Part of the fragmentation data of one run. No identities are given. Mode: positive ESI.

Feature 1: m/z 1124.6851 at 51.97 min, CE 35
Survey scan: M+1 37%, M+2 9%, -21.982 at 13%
vs (70-100%): 1065.628, 1066.616
m (10-30%): 1105.669, 1106.656
w (0-10%): 863.577, 864.628, 898.468, 899.559, 994.563, 995.716, 1037.644, 1038.719, 1095.617, 1096.682

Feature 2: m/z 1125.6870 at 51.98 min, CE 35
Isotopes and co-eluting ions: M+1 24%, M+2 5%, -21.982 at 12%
vs (70-100%): 1066.631, 1067.664
m (10-30%): 1106.636, 1107.684
w (0-10%): 864.486, 865.442, 899.541, 995.547, 996.585, 1038.733, 1039.661, 1062.573, 1096.765, 1097.778

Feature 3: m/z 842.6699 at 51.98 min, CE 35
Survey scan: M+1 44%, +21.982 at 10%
vs (70-100%): 680.530
m (10-30%): 824.694
w (0-10%): 284.248, 406.236, 599.579, 619.342, 662.558, 713.847, 723.434, 760.108, 768.792, 801.649, 806.407, 810.545

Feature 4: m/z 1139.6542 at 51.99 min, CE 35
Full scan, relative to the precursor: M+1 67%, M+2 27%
vs (70-100%): 1081.599
s (30-70%): 1121.580
w (0-10%): 879.490, 1010.600, 1053.736, 1082.632, 1111.569

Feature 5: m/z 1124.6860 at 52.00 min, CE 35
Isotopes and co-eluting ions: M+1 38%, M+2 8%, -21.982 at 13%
vs (70-100%): 1065.652, 1066.663
m (10-30%): 1105.683, 1106.745
w (0-10%): 863.610, 864.619, 994.554, 995.688, 1037.796, 1038.738, 1062.702, 1067.594, 1095.597, 1096.755

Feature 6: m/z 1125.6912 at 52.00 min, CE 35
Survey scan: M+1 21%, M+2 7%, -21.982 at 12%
vs (70-100%): 1066.630
s (30-70%): 1067.646
m (10-30%): 1106.657, 1107.688
w (0-10%): 864.478, 899.600, 995.695, 996.764, 1038.651, 1039.648, 1062.689, 1063.675, 1096.643, 1097.662

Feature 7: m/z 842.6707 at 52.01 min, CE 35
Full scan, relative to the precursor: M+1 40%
vs (70-100%): 680.419
m (10-30%): 662.542
w (0-10%): 515.184, 585.300, 595.406, 599.211, 616.559, 617.535, 618.423, 777.392, 797.777, 806.838, 819.894, 824.386

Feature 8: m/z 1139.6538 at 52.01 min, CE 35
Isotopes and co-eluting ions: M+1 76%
vs (70-100%): 1081.618
s (30-70%): 1121.600
w (0-10%): 914.448, 1010.614, 1053.638, 1082.708, 1111.623

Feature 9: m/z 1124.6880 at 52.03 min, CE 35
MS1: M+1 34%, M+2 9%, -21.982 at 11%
vs (70-100%): 1065.673, 1066.660
m (10-30%): 1105.631, 1106.631
w (0-10%): 863.502, 864.576, 898.567, 899.573, 994.561, 995.695, 1037.659, 1038.691, 1095.616, 1096.626

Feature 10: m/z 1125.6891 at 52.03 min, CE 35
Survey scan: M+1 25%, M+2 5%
vs (70-100%): 1066.626
s (30-70%): 1067.631
m (10-30%): 1106.662, 1107.744
w (0-10%): 864.596, 899.568, 994.826, 995.646, 996.664, 1038.673, 1039.767, 1062.647, 1096.768, 1097.799

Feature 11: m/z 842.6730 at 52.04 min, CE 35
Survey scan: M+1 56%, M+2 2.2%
vs (70-100%): 680.412
w (0-10%): 280.292, 367.205, 436.333, 598.483, 662.605, 793.458, 798.591, 802.192, 806.819, 818.510, 819.518, 823.977, 824.637

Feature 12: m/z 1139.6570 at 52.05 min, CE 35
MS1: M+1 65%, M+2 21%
vs (70-100%): 1081.568
s (30-70%): 1121.592
w (0-10%): 914.562, 1010.529, 1053.632, 1082.737, 1111.597

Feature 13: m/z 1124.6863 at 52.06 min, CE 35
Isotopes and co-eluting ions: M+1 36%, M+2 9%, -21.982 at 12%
vs (70-100%): 1066.641
s (30-70%): 1065.621
m (10-30%): 1105.702, 1106.646
w (0-10%): 863.624, 864.528, 899.668, 994.543, 995.627, 1037.873, 1038.733, 1067.481, 1095.621, 1096.680

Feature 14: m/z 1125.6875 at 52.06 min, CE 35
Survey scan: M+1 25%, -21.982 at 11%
vs (70-100%): 1066.712
s (30-70%): 1067.646
m (10-30%): 1066.089, 1106.626, 1107.671
w (0-10%): 864.553, 994.990, 995.694, 996.644, 1038.736, 1039.751, 1062.595, 1096.659, 1097.684

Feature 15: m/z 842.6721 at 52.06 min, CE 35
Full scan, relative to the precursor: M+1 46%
vs (70-100%): 680.489
m (10-30%): 662.560
w (0-10%): 321.058, 535.457, 554.089, 592.358, 599.544, 616.406, 627.015, 644.574, 701.456, 712.486, 760.524, 824.416

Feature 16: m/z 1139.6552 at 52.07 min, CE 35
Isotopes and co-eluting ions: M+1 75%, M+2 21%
vs (70-100%): 1081.590
s (30-70%): 1121.621
w (0-10%): 914.479, 1009.968, 1010.682, 1053.615, 1077.667, 1082.746, 1111.607

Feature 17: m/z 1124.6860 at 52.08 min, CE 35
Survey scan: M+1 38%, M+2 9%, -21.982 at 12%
vs (70-100%): 1065.662, 1066.639
m (10-30%): 1105.744, 1106.693
w (0-10%): 863.550, 881.403, 898.512, 994.645, 995.727, 1037.650, 1038.597, 1061.714, 1095.563, 1096.514

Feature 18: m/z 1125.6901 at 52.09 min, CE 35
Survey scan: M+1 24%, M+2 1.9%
vs (70-100%): 1066.759, 1067.684
m (10-30%): 1065.921, 1106.617, 1107.679
w (0-10%): 864.583, 865.507, 900.630, 995.658, 996.681, 1038.788, 1039.656, 1096.666, 1097.655

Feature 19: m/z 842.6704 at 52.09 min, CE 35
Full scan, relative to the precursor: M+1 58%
vs (70-100%): 680.453
m (10-30%): 662.575
w (0-10%): 489.335, 597.424, 598.749, 599.608, 623.389, 644.545, 691.397, 746.996, 805.594, 824.492, 826.144

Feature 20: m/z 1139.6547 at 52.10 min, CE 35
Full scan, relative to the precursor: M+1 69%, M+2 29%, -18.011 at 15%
vs (70-100%): 1081.599
s (30-70%): 1121.620
w (0-10%): 879.519, 914.648, 1010.729, 1053.762, 1111.618

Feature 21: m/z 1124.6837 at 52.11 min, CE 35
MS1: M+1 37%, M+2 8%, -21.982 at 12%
vs (70-100%): 1065.687, 1066.658
m (10-30%): 1105.698, 1106.672
w (0-10%): 863.529, 898.627, 948.664, 994.583, 995.668, 1037.752, 1038.750, 1062.815, 1095.629, 1096.808

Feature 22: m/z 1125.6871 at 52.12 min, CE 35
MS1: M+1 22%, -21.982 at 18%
vs (70-100%): 1066.724
s (30-70%): 1067.666
m (10-30%): 1066.096, 1106.638, 1107.709
w (0-10%): 899.625, 994.959, 995.713, 996.679, 1038.773, 1039.680, 1062.793, 1096.661, 1097.769

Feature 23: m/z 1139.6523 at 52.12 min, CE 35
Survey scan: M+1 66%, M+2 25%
vs (70-100%): 1081.546
s (30-70%): 1121.737
w (0-10%): 914.682, 1010.578, 1053.628, 1082.478, 1111.500, 1121.133

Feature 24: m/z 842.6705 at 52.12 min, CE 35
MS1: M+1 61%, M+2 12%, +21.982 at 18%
vs (70-100%): 680.445
m (10-30%): 662.561
w (0-10%): 513.276, 579.409, 599.512, 609.423, 616.612, 663.170, 711.170, 806.783, 810.012, 811.489, 824.133, 824.978

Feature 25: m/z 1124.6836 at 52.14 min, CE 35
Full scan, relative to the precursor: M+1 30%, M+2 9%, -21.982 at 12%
vs (70-100%): 1065.714, 1066.658
m (10-30%): 1105.732, 1106.687
w (0-10%): 863.599, 864.601, 898.453, 994.619, 995.690, 1037.653, 1038.774, 1061.718, 1095.702, 1096.716

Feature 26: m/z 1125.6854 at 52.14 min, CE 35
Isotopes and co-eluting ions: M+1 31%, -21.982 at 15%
vs (70-100%): 1066.607, 1067.672
m (10-30%): 1106.660, 1107.697
w (0-10%): 863.765, 864.694, 899.554, 994.791, 995.648, 996.651, 1038.799, 1039.827, 1096.624, 1097.677

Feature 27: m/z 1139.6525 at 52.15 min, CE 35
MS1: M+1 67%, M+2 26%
vs (70-100%): 1081.599
s (30-70%): 1121.599
w (0-10%): 879.584, 914.530, 1010.588, 1053.688, 1082.545, 1111.560

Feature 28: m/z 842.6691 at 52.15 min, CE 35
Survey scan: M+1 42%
vs (70-100%): 680.423
m (10-30%): 824.671
w (0-10%): 298.351, 481.231, 563.377, 599.508, 644.596, 662.700, 713.405, 730.020, 760.382, 768.111, 769.059, 825.611

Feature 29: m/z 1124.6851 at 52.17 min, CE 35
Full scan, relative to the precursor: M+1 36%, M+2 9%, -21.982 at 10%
vs (70-100%): 1065.686, 1066.664
m (10-30%): 1105.664, 1106.677
w (0-10%): 863.504, 864.539, 898.568, 994.620, 995.581, 1037.687, 1038.725, 1062.766, 1095.607, 1096.673

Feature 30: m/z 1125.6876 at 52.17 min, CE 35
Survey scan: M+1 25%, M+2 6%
vs (70-100%): 1066.668
s (30-70%): 1067.669
m (10-30%): 1065.984, 1106.644, 1107.673
w (0-10%): 864.537, 899.650, 995.641, 996.621, 1038.568, 1039.744, 1062.682, 1096.629, 1097.764

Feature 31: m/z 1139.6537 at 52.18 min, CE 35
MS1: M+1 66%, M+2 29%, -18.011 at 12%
vs (70-100%): 1081.545
s (30-70%): 1121.606
w (0-10%): 914.557, 1010.601, 1053.659, 1111.633

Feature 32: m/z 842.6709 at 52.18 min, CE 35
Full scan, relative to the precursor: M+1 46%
vs (70-100%): 680.577
m (10-30%): 662.586, 679.941
w (0-10%): 534.252, 601.638, 649.398, 672.657, 688.645, 711.416, 747.446, 810.212, 823.604, 824.592, 825.481

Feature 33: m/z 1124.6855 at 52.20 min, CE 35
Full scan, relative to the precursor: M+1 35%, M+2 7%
vs (70-100%): 1065.645, 1066.637
m (10-30%): 1105.648, 1106.672
w (0-10%): 863.517, 864.616, 898.639, 994.597, 995.611, 1037.670, 1038.686, 1062.764, 1095.629, 1096.632

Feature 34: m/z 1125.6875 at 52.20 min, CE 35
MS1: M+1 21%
vs (70-100%): 1066.627
s (30-70%): 1067.660
m (10-30%): 1106.702, 1107.698
w (0-10%): 864.388, 899.628, 949.674, 995.684, 996.635, 1038.650, 1039.675, 1062.718, 1096.751, 1097.747

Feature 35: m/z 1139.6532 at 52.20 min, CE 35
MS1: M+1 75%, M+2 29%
vs (70-100%): 1081.548
s (30-70%): 1121.624
w (0-10%): 879.532, 914.527, 1010.687, 1053.668, 1082.573, 1111.696, 1121.018

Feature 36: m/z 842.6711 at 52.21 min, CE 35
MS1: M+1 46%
vs (70-100%): 680.525
m (10-30%): 824.651
w (0-10%): 594.914, 598.159, 599.777, 616.608, 662.745, 722.641, 730.461, 759.805, 760.915, 784.014, 802.024, 818.581

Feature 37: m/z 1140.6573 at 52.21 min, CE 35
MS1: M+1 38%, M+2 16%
vs (70-100%): 1081.624, 1082.644
s (30-70%): 1121.603, 1122.647
w (0-10%): 914.535, 915.614, 1010.484, 1011.543, 1053.548, 1054.793, 1077.671, 1083.545, 1111.573, 1112.627

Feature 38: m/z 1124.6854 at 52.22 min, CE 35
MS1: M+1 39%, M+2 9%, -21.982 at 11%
vs (70-100%): 1066.621
s (30-70%): 1065.646
m (10-30%): 1105.743, 1106.653
w (0-10%): 863.499, 898.528, 899.579, 994.616, 995.611, 1037.800, 1038.685, 1062.689, 1095.697, 1096.736

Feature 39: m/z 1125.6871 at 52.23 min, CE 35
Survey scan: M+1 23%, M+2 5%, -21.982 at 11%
vs (70-100%): 1066.745
s (30-70%): 1067.645
m (10-30%): 1066.069, 1106.697, 1107.676
w (0-10%): 864.582, 994.783, 995.652, 996.715, 1038.625, 1039.693, 1062.730, 1096.664, 1097.714

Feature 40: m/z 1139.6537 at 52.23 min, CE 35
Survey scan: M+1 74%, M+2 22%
vs (70-100%): 1081.636
s (30-70%): 1121.625
w (0-10%): 914.484, 1010.587, 1053.578, 1111.725

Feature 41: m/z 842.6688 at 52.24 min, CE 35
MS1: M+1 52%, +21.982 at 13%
vs (70-100%): 680.378
m (10-30%): 662.595, 824.475
w (0-10%): 599.435, 609.388, 698.445, 711.542, 760.864, 788.520, 801.358, 810.415, 811.609, 812.633, 819.677

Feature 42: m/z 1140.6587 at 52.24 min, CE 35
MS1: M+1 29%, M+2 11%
vs (70-100%): 1081.625, 1082.629
s (30-70%): 1121.650, 1122.635
w (0-10%): 880.603, 914.528, 1010.600, 1011.620, 1053.620, 1054.686, 1111.632, 1112.724

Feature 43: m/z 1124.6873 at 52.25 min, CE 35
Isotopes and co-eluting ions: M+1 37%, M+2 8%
vs (70-100%): 1065.605, 1066.659
m (10-30%): 1105.648, 1106.724
w (0-10%): 863.532, 864.511, 994.577, 995.730, 1037.647, 1038.761, 1061.657, 1067.618, 1095.588, 1096.713

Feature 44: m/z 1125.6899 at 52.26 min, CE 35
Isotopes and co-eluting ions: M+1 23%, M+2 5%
vs (70-100%): 1066.585
s (30-70%): 1067.659
m (10-30%): 1106.677, 1107.718
w (0-10%): 864.531, 899.664, 994.804, 995.687, 996.598, 1038.689, 1039.768, 1062.681, 1096.652, 1097.632

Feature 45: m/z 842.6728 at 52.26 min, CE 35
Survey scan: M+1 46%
vs (70-100%): 680.618
m (10-30%): 662.608, 680.012, 824.573
w (0-10%): 595.266, 599.453, 603.494, 631.403, 751.790, 753.046, 754.956, 801.917, 819.104, 825.434

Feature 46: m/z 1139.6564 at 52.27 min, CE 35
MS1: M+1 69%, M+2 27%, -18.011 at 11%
vs (70-100%): 1081.594
s (30-70%): 1121.590
w (0-10%): 914.651, 1010.532, 1053.613, 1077.641, 1082.472, 1111.595, 1122.396

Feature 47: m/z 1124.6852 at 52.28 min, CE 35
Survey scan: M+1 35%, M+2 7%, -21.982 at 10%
vs (70-100%): 1065.646, 1066.674
m (10-30%): 1105.650, 1106.705
w (0-10%): 863.450, 864.538, 898.839, 994.559, 995.599, 1037.647, 1038.653, 1062.736, 1095.718, 1096.788

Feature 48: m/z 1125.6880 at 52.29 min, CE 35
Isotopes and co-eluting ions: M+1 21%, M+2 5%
vs (70-100%): 1066.681, 1067.658
m (10-30%): 1065.940, 1106.648, 1107.661
w (0-10%): 864.480, 899.555, 995.671, 996.705, 1038.648, 1039.645, 1062.812, 1096.524, 1097.680

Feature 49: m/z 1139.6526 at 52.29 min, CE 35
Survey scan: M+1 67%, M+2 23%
vs (70-100%): 1081.605
s (30-70%): 1121.633
w (0-10%): 914.490, 1010.533, 1053.731, 1077.698, 1111.765

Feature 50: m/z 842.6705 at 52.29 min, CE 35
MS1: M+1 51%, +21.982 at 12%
vs (70-100%): 680.474
w (0-10%): 507.379, 540.875, 561.725, 599.559, 616.340, 644.631, 659.511, 662.559, 773.499, 776.004, 793.456, 801.373, 824.606

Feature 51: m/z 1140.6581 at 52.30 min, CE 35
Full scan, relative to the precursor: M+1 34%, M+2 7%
vs (70-100%): 1081.642, 1082.652
s (30-70%): 1122.672
m (10-30%): 1121.672
w (0-10%): 1010.499, 1011.636, 1053.547, 1054.673, 1111.654, 1112.677

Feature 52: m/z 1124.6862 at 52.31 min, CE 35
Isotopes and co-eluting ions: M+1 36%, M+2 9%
vs (70-100%): 1065.667, 1066.666
m (10-30%): 1105.672, 1106.666
w (0-10%): 863.593, 864.604, 898.578, 994.651, 995.632, 1037.646, 1038.670, 1062.688, 1095.621, 1096.611

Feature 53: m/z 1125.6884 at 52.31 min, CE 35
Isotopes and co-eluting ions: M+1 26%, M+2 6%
vs (70-100%): 1066.708, 1067.689
m (10-30%): 1065.943, 1106.677, 1107.678
w (0-10%): 864.567, 899.486, 995.636, 996.747, 1038.638, 1039.618, 1063.657, 1096.631, 1097.659

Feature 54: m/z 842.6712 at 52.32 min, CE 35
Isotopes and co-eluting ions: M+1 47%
vs (70-100%): 680.401
m (10-30%): 662.687, 824.499
w (0-10%): 519.699, 599.565, 615.204, 644.609, 661.982, 729.922, 745.813, 747.474, 768.143, 806.521, 825.300

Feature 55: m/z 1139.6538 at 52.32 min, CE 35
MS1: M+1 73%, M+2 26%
vs (70-100%): 1081.619
s (30-70%): 1121.635
w (0-10%): 914.550, 1010.487, 1053.582, 1082.598, 1111.562

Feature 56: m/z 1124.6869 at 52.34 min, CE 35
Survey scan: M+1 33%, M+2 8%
vs (70-100%): 1065.675, 1066.616
m (10-30%): 1105.683, 1106.644
w (0-10%): 863.418, 864.549, 898.495, 994.565, 995.597, 1037.616, 1038.567, 1062.713, 1095.531, 1096.750

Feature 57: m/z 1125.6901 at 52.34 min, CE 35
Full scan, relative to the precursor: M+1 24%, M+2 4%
vs (70-100%): 1066.697, 1067.635
m (10-30%): 1106.669, 1107.686
w (0-10%): 864.528, 899.580, 995.648, 996.663, 1038.639, 1039.735, 1062.704, 1065.894, 1096.662, 1097.729

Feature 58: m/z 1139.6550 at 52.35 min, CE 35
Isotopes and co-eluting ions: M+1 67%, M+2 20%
vs (70-100%): 1081.626
s (30-70%): 1121.633
w (0-10%): 914.544, 1010.543, 1053.656, 1082.592, 1111.634

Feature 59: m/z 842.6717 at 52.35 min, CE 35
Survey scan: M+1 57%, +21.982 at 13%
vs (70-100%): 680.484
w (0-10%): 488.312, 553.796, 599.482, 614.719, 662.664, 728.254, 742.595, 781.509, 806.772, 808.732, 809.717, 818.911, 824.546

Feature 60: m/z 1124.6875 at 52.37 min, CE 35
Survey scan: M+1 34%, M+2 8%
vs (70-100%): 1065.691, 1066.648
m (10-30%): 1105.684, 1106.656
w (0-10%): 863.452, 864.609, 898.570, 949.678, 994.654, 995.761, 1037.644, 1038.646, 1095.639, 1096.659

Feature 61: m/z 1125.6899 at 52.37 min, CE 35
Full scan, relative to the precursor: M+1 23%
vs (70-100%): 1066.623
s (30-70%): 1067.661
m (10-30%): 1106.702, 1107.718
w (0-10%): 864.471, 899.511, 994.554, 995.606, 996.724, 1038.582, 1039.743, 1062.713, 1096.644, 1097.787

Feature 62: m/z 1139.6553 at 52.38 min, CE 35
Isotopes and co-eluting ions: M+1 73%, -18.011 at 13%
vs (70-100%): 1081.600
s (30-70%): 1121.615
w (0-10%): 1010.704, 1053.628, 1111.623

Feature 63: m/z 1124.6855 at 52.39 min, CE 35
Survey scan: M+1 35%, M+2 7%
vs (70-100%): 1065.673, 1066.636
m (10-30%): 1105.593, 1106.582
w (0-10%): 863.540, 898.518, 948.677, 994.634, 995.688, 1037.672, 1038.695, 1061.699, 1095.603, 1096.644

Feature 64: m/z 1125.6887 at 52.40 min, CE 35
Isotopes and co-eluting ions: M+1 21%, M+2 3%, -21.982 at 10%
vs (70-100%): 1066.641
s (30-70%): 1067.635
m (10-30%): 1106.674, 1107.689
w (0-10%): 864.529, 899.557, 995.662, 996.683, 1038.656, 1039.612, 1062.865, 1096.692, 1097.731

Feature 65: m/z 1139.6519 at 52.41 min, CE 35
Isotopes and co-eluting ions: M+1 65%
vs (70-100%): 1081.625
s (30-70%): 1121.631
w (0-10%): 914.596, 1010.702, 1053.623, 1082.516, 1111.767

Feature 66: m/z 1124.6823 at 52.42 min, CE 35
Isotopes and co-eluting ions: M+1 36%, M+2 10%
vs (70-100%): 1065.662, 1066.659
m (10-30%): 1105.691, 1106.659
w (0-10%): 863.571, 864.489, 898.765, 994.652, 995.637, 1037.712, 1038.668, 1062.848, 1095.630, 1096.662

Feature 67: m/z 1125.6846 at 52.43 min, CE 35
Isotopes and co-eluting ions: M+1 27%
vs (70-100%): 1066.649
s (30-70%): 1067.677
m (10-30%): 1106.670, 1107.699
w (0-10%): 864.573, 899.646, 995.640, 996.643, 1038.756, 1039.735, 1062.685, 1096.688, 1097.682

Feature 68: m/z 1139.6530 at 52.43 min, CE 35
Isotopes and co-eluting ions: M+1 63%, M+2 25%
vs (70-100%): 1081.604
s (30-70%): 1121.604
w (0-10%): 879.479, 914.680, 1010.534, 1053.556, 1080.935, 1082.695, 1111.733

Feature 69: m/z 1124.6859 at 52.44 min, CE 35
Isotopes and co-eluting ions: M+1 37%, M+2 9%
vs (70-100%): 1066.640
s (30-70%): 1065.657
m (10-30%): 1105.641, 1106.623
w (0-10%): 864.487, 949.657, 994.527, 995.682, 1037.665, 1038.651, 1062.818, 1067.546, 1095.603, 1096.692

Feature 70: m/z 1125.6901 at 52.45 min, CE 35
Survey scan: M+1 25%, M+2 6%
vs (70-100%): 1066.617
s (30-70%): 1067.635
m (10-30%): 1106.626, 1107.672
w (0-10%): 864.566, 994.700, 995.628, 996.670, 1038.717, 1039.741, 1062.644, 1063.757, 1096.688, 1097.716

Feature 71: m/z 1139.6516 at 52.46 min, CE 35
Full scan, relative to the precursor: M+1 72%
vs (70-100%): 1081.590
s (30-70%): 1121.643
w (0-10%): 914.624, 1010.543, 1053.627, 1082.685, 1111.632

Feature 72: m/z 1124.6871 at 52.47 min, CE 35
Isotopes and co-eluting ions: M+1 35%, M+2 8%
vs (70-100%): 1065.660, 1066.651
m (10-30%): 1105.614, 1106.713
w (0-10%): 863.543, 864.531, 898.624, 899.591, 994.546, 995.590, 1037.693, 1038.711, 1095.691, 1096.751

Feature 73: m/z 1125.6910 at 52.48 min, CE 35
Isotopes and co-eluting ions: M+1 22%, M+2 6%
vs (70-100%): 1066.728
s (30-70%): 1067.643
m (10-30%): 1066.044, 1106.645, 1107.685
w (0-10%): 864.495, 994.842, 995.666, 996.721, 1038.713, 1039.755, 1062.639, 1096.653, 1097.649

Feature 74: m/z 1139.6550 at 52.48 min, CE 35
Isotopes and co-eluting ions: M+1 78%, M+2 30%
vs (70-100%): 1081.623
s (30-70%): 1121.672
w (0-10%): 879.487, 914.566, 1010.557, 1053.736, 1111.731

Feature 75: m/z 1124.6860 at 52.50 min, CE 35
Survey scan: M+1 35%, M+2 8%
vs (70-100%): 1065.647, 1066.681
m (10-30%): 1105.684, 1106.681
w (0-10%): 863.496, 898.681, 994.560, 995.605, 1037.661, 1038.679, 1061.715, 1062.856, 1095.626, 1096.780

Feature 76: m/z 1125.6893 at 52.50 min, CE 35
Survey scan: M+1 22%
vs (70-100%): 1066.614
s (30-70%): 1067.618
m (10-30%): 1106.664, 1107.658
w (0-10%): 864.539, 865.570, 994.648, 995.650, 996.630, 1038.538, 1039.631, 1062.735, 1096.625, 1097.688

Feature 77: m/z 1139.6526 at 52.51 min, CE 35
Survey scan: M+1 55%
vs (70-100%): 1081.597
s (30-70%): 1121.635
w (0-10%): 914.597, 1010.694, 1053.633, 1082.719, 1111.586

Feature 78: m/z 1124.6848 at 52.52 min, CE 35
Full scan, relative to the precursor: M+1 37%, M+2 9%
vs (70-100%): 1065.670, 1066.641
m (10-30%): 1105.639, 1106.638
w (0-10%): 863.534, 864.576, 898.640, 994.571, 995.586, 1037.641, 1038.646, 1067.661, 1095.642, 1096.738

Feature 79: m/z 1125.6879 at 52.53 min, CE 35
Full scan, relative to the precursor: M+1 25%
vs (70-100%): 1067.651
s (30-70%): 1066.593
m (10-30%): 1106.633, 1107.707
w (0-10%): 864.642, 865.550, 950.651, 995.561, 996.605, 1038.635, 1039.747, 1068.708, 1096.672, 1097.674

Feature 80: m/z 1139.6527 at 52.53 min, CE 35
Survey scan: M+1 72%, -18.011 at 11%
vs (70-100%): 1081.610
s (30-70%): 1121.585
w (0-10%): 914.567, 1010.621, 1053.579, 1080.386, 1082.573, 1111.694

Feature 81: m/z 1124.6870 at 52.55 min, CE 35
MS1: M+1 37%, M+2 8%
vs (70-100%): 1065.717, 1066.658
m (10-30%): 1105.714, 1106.651
w (0-10%): 863.494, 864.501, 898.678, 994.563, 995.657, 1037.683, 1038.659, 1062.738, 1095.680, 1096.691

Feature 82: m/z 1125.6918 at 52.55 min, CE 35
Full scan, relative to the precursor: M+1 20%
vs (70-100%): 1066.641
s (30-70%): 1067.650
m (10-30%): 1106.650, 1107.702
w (0-10%): 864.485, 865.496, 899.577, 995.648, 996.738, 1038.688, 1039.686, 1062.600, 1096.636, 1097.761

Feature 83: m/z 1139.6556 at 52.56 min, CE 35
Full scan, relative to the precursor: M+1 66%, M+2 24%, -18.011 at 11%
vs (70-100%): 1081.611
s (30-70%): 1121.613
w (0-10%): 879.432, 1010.592, 1053.671, 1111.593

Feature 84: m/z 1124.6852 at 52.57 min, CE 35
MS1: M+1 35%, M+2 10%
vs (70-100%): 1065.677, 1066.635
m (10-30%): 1105.649, 1106.663
w (0-10%): 863.473, 864.467, 898.593, 949.591, 994.524, 995.620, 1037.637, 1038.639, 1095.642, 1096.640

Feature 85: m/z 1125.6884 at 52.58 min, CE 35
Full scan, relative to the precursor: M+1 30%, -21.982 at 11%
vs (70-100%): 1066.623
s (30-70%): 1067.628
m (10-30%): 1106.693, 1107.682
w (0-10%): 864.515, 899.695, 994.810, 995.680, 996.648, 1038.741, 1039.792, 1062.748, 1096.722, 1097.675

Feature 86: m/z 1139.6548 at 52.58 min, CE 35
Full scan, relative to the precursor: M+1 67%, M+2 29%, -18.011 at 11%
vs (70-100%): 1081.561
s (30-70%): 1121.672
w (0-10%): 914.522, 1010.491, 1053.687, 1111.618, 1121.067

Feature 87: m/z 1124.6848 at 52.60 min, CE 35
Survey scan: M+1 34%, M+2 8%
vs (70-100%): 1065.681, 1066.646
m (10-30%): 1105.666, 1106.675
w (0-10%): 863.609, 898.573, 899.678, 994.663, 995.730, 1037.790, 1038.634, 1067.578, 1095.619, 1096.741

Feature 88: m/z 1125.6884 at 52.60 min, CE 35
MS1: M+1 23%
vs (70-100%): 1066.578
s (30-70%): 1067.646
m (10-30%): 1106.659, 1107.658
w (0-10%): 864.570, 899.645, 995.652, 996.629, 1038.617, 1039.747, 1062.739, 1096.610, 1097.716

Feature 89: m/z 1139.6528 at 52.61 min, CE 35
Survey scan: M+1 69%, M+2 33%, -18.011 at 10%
vs (70-100%): 1081.597
s (30-70%): 1121.610
w (0-10%): 914.504, 1010.613, 1053.576, 1082.548, 1111.651

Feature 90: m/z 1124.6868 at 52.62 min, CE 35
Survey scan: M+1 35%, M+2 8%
vs (70-100%): 1065.658, 1066.614
m (10-30%): 1105.653, 1106.692
w (0-10%): 863.456, 864.622, 898.554, 994.627, 995.641, 1037.635, 1038.760, 1062.757, 1095.635, 1096.601

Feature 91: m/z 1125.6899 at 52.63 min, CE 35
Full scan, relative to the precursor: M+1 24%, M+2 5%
vs (70-100%): 1066.579
s (30-70%): 1067.643
m (10-30%): 1106.636, 1107.667
w (0-10%): 864.570, 899.511, 994.994, 995.676, 996.603, 1038.642, 1039.576, 1062.698, 1096.661, 1097.742

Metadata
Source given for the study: Brassica oleracea var. capitata
Instrument: LTQ-FT (Thermo Fisher Scientific)
Sample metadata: tissue: leaf; organism: Brassica oleracea var. capitata; cultivar: Satsukiou
Dataset: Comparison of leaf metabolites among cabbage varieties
